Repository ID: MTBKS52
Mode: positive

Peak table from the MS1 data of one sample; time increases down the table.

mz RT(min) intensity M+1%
143.034 1.51 3.5e1 -
113.024 1.51 4.5e1 -
405.983 1.51 4.3e1 -
141.019 1.51 3.4e1 -
244.986 1.51 1.6e1 -
222.060 1.52 3.0e1 -
365.107 1.52 1.6e1 -
247.128 1.53 2.3e1 -
189.123 1.54 1.8e1 -
147.074 1.54 1.6e1 -
157.015 1.55 3.7e1 -
440.983 1.55 3.7e1 -
409.017 1.55 1.7e1 -
440.976 1.56 4.2e1 -
128.951 1.56 1.6e1 -
230.992 1.56 4.3e1 -
322.002 1.56 2.2e1 -
682.909 1.56 1.9e1 53
111.006 1.57 5.0e1 -
248.036 1.59 1.3e1 -
148.059 1.59 1.2e1 -
287.977 1.60 2.1e1 -
261.054 1.61 2.5e1 -
229.155 1.62 2.7e1 -
166.066 1.65 1.5e1 -
104.105 1.66 1.6e1 -
158.962 1.67 3.8e1 -
130.052 1.68 3.8e1 -
228.966 1.69 2.8e1 -
143.959 1.70 1.9e1 -
128.953 1.71 2.8e1 -
130.047 1.73 3.6e1 -
338.088 1.73 2.6e1 -
673.186 1.73 2.0e1 -
141.961 1.73 4.6e1 -
130.968 1.74 2.8e1 -
158.964 1.75 5.0e1 -
104.105 1.75 1.9e1 -
127.036 1.75 1.2e1 -
170.083 1.77 2.9e1 -
292.136 1.78 3.0e1 -
127.041 1.78 1.4e1 -
152.062 1.79 2.5e1 -
124.048 1.80 4.9e1 -
121.065 1.80 4.6e1 -
139.007 1.80 1.9e1 -
160.111 1.80 1.3e1 -
696.081 1.81 3.5e1 -
514.127 1.82 5.9e1 -
229.154 1.82 4.8e1 -
307.075 1.82 1.3e1 -
313.568 1.82 1.3e1 54
130.052 1.83 5.4e1 -
816.262 1.83 1.6e1 -
657.190 1.84 1.4e1 -
688.106 1.84 1.2e1 -
158.960 1.84 4.7e1 -
343.990 1.84 1.3e1 -
145.936 1.84 1.2e1 -
186.955 1.86 2.0e1 -
145.015 1.87 1.9e1 -
355.073 1.88 4.7e1 -
666.063 1.88 2.9e1 -
524.200 1.88 2.0e1 -
119.049 1.89 5.6e1 -
130.049 1.89 3.3e1 -
205.120 1.89 2.9e1 -
298.563 1.89 1.8e1 -
289.973 1.89 5.7e1 -
308.081 1.89 5.1e1 -
407.993 1.89 5.0e1 -
189.955 1.89 3.6e1 -
814.260 1.89 1.8e1 -
471.053 1.89 1.7e1 -
381.087 1.89 1.2e1 -
128.949 1.90 2.3e1 -
450.197 1.90 1.7e1 -
159.028 1.92 1.4e1 -
259.044 1.93 4.6e1 -
430.153 1.93 2.1e1 -
219.042 1.93 1.2e1 -
170.045 1.94 4.7e1 -
169.012 1.94 4.3e1 -
142.051 1.94 2.2e1 -
205.038 1.94 3.3e1 -
350.082 1.96 1.4e1 -
260.160 1.98 4.8e1 -
137.064 1.99 4.2e1 -
247.127 2.00 3.7e1 -
113.962 2.00 3.4e1 -
219.134 2.01 3.8e1 -
649.221 2.01 2.7e1 -
233.149 2.03 5.5e1 -
780.315 2.03 4.8e1 -
288.204 2.03 2.3e1 -
385.256 2.05 2.4e1 -
116.071 2.05 2.3e1 -
447.204 2.05 3.0e1 -
258.146 2.05 2.4e1 -
778.286 2.07 1.6e1 -
171.028 2.11 3.4e1 -
153.022 2.11 1.9e1 -
307.082 2.11 1.7e1 -
141.961 2.12 3.9e1 -
153.016 2.12 1.9e1 -
550.115 2.14 1.6e1 -
262.144 2.18 1.6e1 -
384.019 2.18 1.2e1 -
117.938 2.19 1.3e1 -
481.109 2.21 3.3e1 -
568.146 2.22 3.8e1 -
269.110 2.23 3.0e1 -
173.080 2.23 1.7e1 -
186.958 2.24 2.3e1 -
128.954 2.27 4.2e1 -
203.140 2.27 5.7e1 -
296.126 2.27 3.3e1 -
177.102 2.27 2.1e1 -
186.955 2.28 1.9e1 -
111.021 2.28 1.7e1 -
253.117 2.29 1.7e1 -
112.960 2.29 1.2e1 -
181.062 2.30 2.1e1 -
538.123 2.31 4.6e1 -
356.015 2.31 1.9e1 -
140.049 2.31 1.5e1 -
189.123 2.32 5.1e1 -
286.143 2.32 2.4e1 -
145.933 2.32 1.3e1 -
130.968 2.36 5.3e1 10
215.141 2.37 2.8e1 -
376.172 2.37 1.2e1 -
179.049 2.38 3.3e1 -
111.018 2.39 1.4e1 -
535.126 2.42 2.4e1 -
141.959 2.43 5.6e1 -
186.957 2.44 2.2e1 -
376.184 2.44 2.0e1 -
143.070 2.44 1.4e1 -
138.055 2.46 1.4e1 -
111.021 2.47 1.8e1 -
115.963 2.47 1.4e1 -
215.139 2.48 2.6e1 -
116.071 2.50 3.2e1 -
219.967 2.51 4.3e1 -
286.179 2.51 3.4e1 -
215.135 2.52 1.8e1 -
107.048 2.55 3.3e1 -
452.165 2.56 1.8e1 -
434.162 2.57 3.2e1 -
745.365 2.57 2.0e1 -
141.958 2.59 3.8e1 -
137.062 2.59 3.8e1 -
380.154 2.59 1.5e1 -
434.153 2.60 3.4e1 -
186.957 2.60 3.1e1 -
130.966 2.61 3.8e1 -
338.105 2.61 2.0e1 -
368.096 2.62 4.4e1 -
317.182 2.64 2.4e1 -
200.140 2.64 1.5e1 -
137.024 2.65 1.8e1 -
155.035 2.66 4.5e1 -
137.021 2.66 2.5e1 -
217.105 2.66 5.2e1 -
261.042 2.66 4.5e1 -
130.969 2.66 4.1e1 -
165.055 2.67 3.1e1 -
123.043 2.67 1.9e1 -
130.967 2.71 5.2e1 -
141.961 2.71 3.4e1 -
111.019 2.71 2.7e1 -
422.165 2.71 2.1e1 -
286.173 2.72 1.3e1 -
290.174 2.73 2.7e1 -
132.101 2.73 2.2e1 -
115.966 2.73 1.3e1 -
173.124 2.74 3.2e1 -
201.126 2.74 2.4e1 -
158.074 2.74 2.1e1 -
331.199 2.74 1.9e1 -
279.133 2.75 5.0e1 -
281.152 2.75 4.2e1 -
404.146 2.78 5.5e1 -
158.081 2.78 1.8e1 -
111.980 2.78 1.2e1 -
242.151 2.79 3.8e1 -
330.998 2.79 2.7e1 -
274.177 2.79 2.2e1 -
322.207 2.79 2.1e1 -
128.952 2.80 4.1e1 -
120.078 2.81 1.6e1 -
111.986 2.82 1.6e1 -
159.027 2.85 3.4e1 -
346.195 2.85 2.1e1 -
145.930 2.85 1.2e1 -
254.090 2.86 1.6e1 -
189.123 2.88 5.0e1 -
143.120 2.88 2.0e1 -
348.059 2.88 1.2e1 -
